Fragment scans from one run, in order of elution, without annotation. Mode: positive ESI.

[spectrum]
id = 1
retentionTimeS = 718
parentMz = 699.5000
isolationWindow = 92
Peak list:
m/z 652.5623, intensità 615
m/z 642.5486, intensità 721
m/z 630.6409, intensità 659
m/z 627.7857, intensità 603
m/z 617.6418, intensità 707
m/z 614.7908, intensità 732
m/z 608.6957, intensità 648
m/z 599.7003, intensità 589
m/z 597.6497, intensità 936
m/z 575.6665, intensità 630
m/z 563.6942, intensità 701
m/z 560.6794, intensità 777
m/z 556.6265, intensità 619
m/z 546.7198, intensità 588
m/z 527.6972, intensità 704
m/z 526.7061, intensità 653
m/z 472.7281, intensità 999
m/z 429.0692, intensità 680

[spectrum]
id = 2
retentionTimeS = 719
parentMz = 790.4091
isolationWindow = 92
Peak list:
m/z 727.6353, intensità 579
m/z 711.4780, intensità 515
m/z 707.4941, intensità 684
m/z 681.5763, intensità 504
m/z 676.5605, intensità 614
m/z 673.7174, intensità 501
m/z 669.5856, intensità 999
m/z 664.5278, intensità 525
m/z 660.6397, intensità 606
m/z 657.5963, intensità 550
m/z 647.6262, intensità 491
m/z 646.6580, intensità 545
m/z 639.6204, intensità 678
m/z 622.7065, intensità 749
m/z 594.7838, intensità 471
m/z 594.6620, intensità 837
m/z 593.6606, intensità 627
m/z 583.6197, intensità 466

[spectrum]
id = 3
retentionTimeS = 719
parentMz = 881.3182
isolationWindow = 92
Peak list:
m/z 804.5665, intensità 752
m/z 795.7850, intensità 747
m/z 783.5523, intensità 835
m/z 782.6306, intensità 741
m/z 779.6484, intensità 832
m/z 778.7134, intensità 739
m/z 743.6063, intensità 813
m/z 736.7061, intensità 899
m/z 715.6403, intensità 798
m/z 708.7834, intensità 794
m/z 706.6222, intensità 969
m/z 696.5729, intensità 874
m/z 684.4998, intensità 780
m/z 631.6496, intensità 999
m/z 617.6074, intensità 741
m/z 611.6259, intensità 983
m/z 601.6271, intensità 731
m/z 591.6609, intensità 806

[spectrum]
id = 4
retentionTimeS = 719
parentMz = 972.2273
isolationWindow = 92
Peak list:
m/z 871.5345, intensità 539
m/z 866.5528, intensità 999
m/z 857.4775, intensità 612
m/z 842.6022, intensità 606
m/z 835.6639, intensità 679
m/z 827.5115, intensità 526
m/z 819.7208, intensità 747
m/z 786.6440, intensità 549
m/z 774.5941, intensità 654
m/z 770.5696, intensità 652
m/z 766.5283, intensità 723
m/z 761.4064, intensità 576
m/z 746.6021, intensità 571
m/z 745.6075, intensità 570
m/z 729.6729, intensità 776
m/z 727.6523, intensità 563
m/z 726.6507, intensità 633
m/z 632.7326, intensità 525

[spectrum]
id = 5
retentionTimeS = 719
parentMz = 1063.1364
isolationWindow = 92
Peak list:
m/z 955.5200, intensità 722
m/z 937.5483, intensità 763
m/z 914.4543, intensità 753
m/z 899.4422, intensità 654
m/z 863.6118, intensità 732
m/z 861.5453, intensità 731
m/z 854.5745, intensità 819
m/z 851.4634, intensità 591
m/z 850.5867, intensità 999
m/z 844.5499, intensità 679
m/z 836.5146, intensità 991
m/z 833.4974, intensità 899
m/z 830.5260, intensità 718
m/z 827.5629, intensità 806
m/z 819.5378, intensità 713
m/z 817.6594, intensità 668
m/z 806.5874, intensità 796
m/z 787.8438, intensità 699

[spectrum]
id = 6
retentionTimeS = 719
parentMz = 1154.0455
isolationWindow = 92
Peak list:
m/z 1104.5493, intensità 672
m/z 1019.8668, intensità 646
m/z 962.5003, intensità 488
m/z 940.5198, intensità 999
m/z 940.4251, intensità 689
m/z 932.5046, intensità 618
m/z 932.3640, intensità 549
m/z 930.4857, intensità 617
m/z 920.4863, intensità 545
m/z 901.3554, intensità 607
m/z 890.5771, intensità 603
m/z 887.5250, intensità 870
m/z 884.3727, intensità 601
m/z 867.4827, intensità 529
m/z 863.5479, intensità 594
m/z 844.5090, intensità 588
m/z 830.4592, intensità 486
m/z 746.6559, intensità 491

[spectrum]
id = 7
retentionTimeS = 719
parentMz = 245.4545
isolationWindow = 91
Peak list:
m/z 281.0466, intensità 192
m/z 279.1561, intensità 249
m/z 273.9523, intensità 208
m/z 271.9538, intensità 819
m/z 269.9541, intensità 989
m/z 245.0755, intensità 999
m/z 239.0851, intensità 162
m/z 238.9139, intensità 143
m/z 223.9861, intensità 272
m/z 223.0617, intensità 349
m/z 217.1034, intensità 171
m/z 214.9158, intensità 185
m/z 205.0827, intensità 134
m/z 190.9374, intensità 146
m/z 182.9594, intensità 370
m/z 177.0508, intensità 192
m/z 149.0203, intensità 292
m/z 137.9607, intensità 125

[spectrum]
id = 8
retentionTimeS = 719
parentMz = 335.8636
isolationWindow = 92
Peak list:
m/z 360.8841, intensità 140
m/z 358.8839, intensità 125
m/z 355.0632, intensità 81
m/z 351.2088, intensità 118
m/z 335.2186, intensità 85
m/z 313.9043, intensità 188
m/z 308.0836, intensità 100
m/z 302.1424, intensità 81
m/z 301.1381, intensità 584
m/z 300.8713, intensità 80
m/z 299.0667, intensità 232
m/z 298.0807, intensità 176
m/z 297.0787, intensità 629
m/z 283.0459, intensità 175
m/z 282.0480, intensità 238
m/z 281.0483, intensità 999
m/z 272.8785, intensità 116
m/z 258.8593, intensità 96

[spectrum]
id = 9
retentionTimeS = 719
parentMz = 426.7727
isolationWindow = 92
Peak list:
m/z 467.7957, intensità 235
m/z 453.7826, intensità 158
m/z 450.7895, intensità 148
m/z 449.7875, intensità 999
m/z 447.7902, intensità 182
m/z 445.7953, intensità 545
m/z 442.7946, intensità 254
m/z 441.7949, intensità 723
m/z 430.8845, intensità 172
m/z 413.7999, intensità 173
m/z 404.7899, intensità 336
m/z 399.3484, intensità 164
m/z 389.8031, intensità 151
m/z 388.2765, intensità 155
m/z 371.7936, intensità 422
m/z 369.7965, intensità 135
m/z 359.7897, intensità 139
m/z 214.9121, intensità 149

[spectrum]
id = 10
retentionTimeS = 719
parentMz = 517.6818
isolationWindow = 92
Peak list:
m/z 486.8218, intensità 118
m/z 482.8224, intensità 140
m/z 467.7996, intensità 86
m/z 463.8010, intensità 118
m/z 460.8047, intensità 69
m/z 459.8068, intensità 158
m/z 450.7891, intensità 87
m/z 449.7899, intensità 443
m/z 447.7908, intensità 181
m/z 446.7954, intensità 266
m/z 445.7923, intensità 920
m/z 443.7974, intensità 317
m/z 442.8007, intensità 402
m/z 441.7993, intensità 999
m/z 439.8046, intensità 137
m/z 404.7912, intensità 144
m/z 372.7943, intensità 83
m/z 371.7926, intensità 319

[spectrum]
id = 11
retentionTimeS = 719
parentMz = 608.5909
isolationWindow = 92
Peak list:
m/z 640.8029, intensità 606
m/z 616.1365, intensità 683
m/z 567.7119, intensità 634
m/z 567.6528, intensità 592
m/z 562.7211, intensità 821
m/z 561.6386, intensità 694
m/z 558.7368, intensità 776
m/z 553.7587, intensità 626
m/z 548.7410, intensità 644
m/z 526.7307, intensità 611
m/z 516.7842, intensità 605
m/z 515.7581, intensità 564
m/z 503.7401, intensità 757
m/z 500.8391, intensità 556
m/z 496.7419, intensità 692
m/z 442.8021, intensità 784
m/z 418.8694, intensità 636
m/z 355.0609, intensità 999

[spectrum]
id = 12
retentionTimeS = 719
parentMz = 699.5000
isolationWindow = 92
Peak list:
m/z 689.1526, intensità 818
m/z 675.3766, intensità 675
m/z 672.5856, intensità 741
m/z 657.6654, intensità 999
m/z 653.5804, intensità 797
m/z 620.5467, intensità 647
m/z 609.6068, intensità 673
m/z 586.7590, intensità 818
m/z 585.6271, intensità 754
m/z 583.6426, intensità 659
m/z 580.6844, intensità 657
m/z 577.6697, intensità 687
m/z 560.7419, intensità 799
m/z 558.6617, intensità 675
m/z 543.6501, intensità 727
m/z 493.7802, intensità 693
m/z 288.9145, intensità 618
m/z 214.9155, intensità 647

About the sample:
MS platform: TripleTOF 6600
